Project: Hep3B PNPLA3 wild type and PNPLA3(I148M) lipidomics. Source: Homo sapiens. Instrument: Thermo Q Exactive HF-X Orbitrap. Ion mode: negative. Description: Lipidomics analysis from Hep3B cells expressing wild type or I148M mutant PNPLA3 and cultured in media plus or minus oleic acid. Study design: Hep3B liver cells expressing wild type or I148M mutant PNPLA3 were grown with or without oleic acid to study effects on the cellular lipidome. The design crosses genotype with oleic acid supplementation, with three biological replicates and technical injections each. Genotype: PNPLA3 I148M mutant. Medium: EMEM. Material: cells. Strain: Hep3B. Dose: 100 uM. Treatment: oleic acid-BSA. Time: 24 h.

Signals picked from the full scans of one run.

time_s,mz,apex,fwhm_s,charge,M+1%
909,588.8980,4.1e4,18,-,-
909,1147.7854,4.0e4,5,1,93
910,784.5870,3.0e5,13,1,50
910,613.5051,2.7e5,5,1,31
910,468.4503,2.1e5,12,-,-
910,1288.7356,1.6e5,5,1,56
910,236.1053,1.5e5,13,-,-
910,551.5413,1.4e5,11,-,-
910,473.2826,1.4e5,16,1,44
910,397.3686,1.4e5,13,-,-
910,629.4923,1.2e5,6,-,-
910,1204.7938,1.2e5,7,1,72
910,692.5845,8.2e4,5,-,-
910,1142.7350,8.0e4,7,1,84
910,1007.8975,7.6e4,12,-,-
910,1193.7887,7.5e4,12,-,-
910,682.5989,5.9e4,5,-,-
910,521.4942,5.8e4,11,-,-
910,1236.7216,5.7e4,5,-,-
910,739.5555,5.5e4,5,-,-
910,243.1601,5.5e4,13,-,-
910,771.3971,5.2e4,4,-,-
910,902.6412,5.1e4,5,-,-
910,248.9406,4.8e4,11,-,-
910,1282.7176,4.6e4,4,-,-
910,732.6251,4.4e4,11,-,-
910,525.4707,4.3e4,12,-,-
911,1106.7557,3.0e5,6,1,59
911,439.4157,3.0e5,12,1,33
911,1234.0429,1.5e5,5,1,71
911,583.5308,9.8e4,14,-,-
911,611.5631,9.0e4,13,-,-
911,748.6195,8.8e4,12,-,-
911,582.5300,8.8e4,13,-,-
911,313.2385,8.5e4,12,-,-
911,269.2123,7.3e4,12,-,-
911,398.3720,7.0e4,6,-,-
911,465.4312,5.9e4,13,-,-
911,329.2334,5.3e4,14,-,-
911,309.1713,5.2e4,11,-,-
911,303.9136,4.8e4,16,-,-
911,285.2072,4.8e4,13,-,-
911,707.5075,4.8e4,6,-,-
911,285.2436,4.7e4,11,-,-
911,412.3878,4.7e4,9,-,-
911,471.4042,4.3e4,14,-,-
911,571.5313,4.1e4,7,-,-
912,509.4939,3.6e5,12,-,-
912,232.9864,2.8e5,13,-,-
912,682.5290,1.4e5,10,-,-
912,754.5763,1.3e5,10,1,47
912,203.0598,1.1e5,21,-,-
912,715.5525,1.1e5,5,-,-
912,677.5925,9.8e4,8,-,-
912,483.4419,8.9e4,13,1,44
912,283.2644,8.4e4,12,-,-
912,513.4517,7.2e4,13,-,-
912,527.3380,5.8e4,10,-,-
912,508.8762,5.4e4,11,-,-
912,280.8985,5.1e4,13,-,-
912,297.1623,4.7e4,16,-,-
912,437.4000,4.7e4,7,-,-
912,367.9066,4.6e4,5,-,-
912,341.3062,4.5e4,7,-,-
912,257.2122,4.4e4,14,-,-
912,356.9241,4.3e4,11,-,-
913,1260.0583,3.1e5,5,1,98
913,425.4002,2.4e5,12,1,31
913,304.9139,2.1e5,10,-,-
913,395.3895,1.8e5,7,1,31
913,743.5955,1.6e5,12,1,61
913,368.9616,1.1e5,12,-,-
913,511.4733,1.1e5,12,1,36
913,565.5571,1.1e5,12,1,48
913,299.2592,7.5e4,13,-,-
913,211.0973,6.1e4,15,-,-
913,267.0099,5.9e4,12,-,-
913,462.8797,5.5e4,11,-,-
913,298.9571,5.3e4,13,-,-
913,593.5882,5.2e4,13,-,-
913,281.2488,5.2e4,12,-,-
913,774.6461,4.8e4,5,-,-
913,268.9543,4.7e4,5,-,-
913,664.5895,4.7e4,5,-,-
913,313.2749,4.5e4,10,-,-
913,1008.9007,4.5e4,14,-,-
913,326.9045,4.4e4,5,-,-
913,430.9298,4.3e4,11,-,-
913,283.1916,4.3e4,12,-,-
913,369.3377,4.3e4,11,-,-
914,495.4785,4.1e5,12,1,40
914,655.5078,3.5e5,7,1,52
914,481.3325,3.2e5,13,1,31
914,226.9656,3.2e5,10,1,12
914,701.5843,2.7e5,11,1,45
914,709.6467,2.5e5,12,-,-
914,537.5251,2.0e5,10,1,40
914,294.9527,1.8e5,10,-,-
914,325.1843,1.8e5,45,-,-
914,411.3845,1.4e5,11,-,-
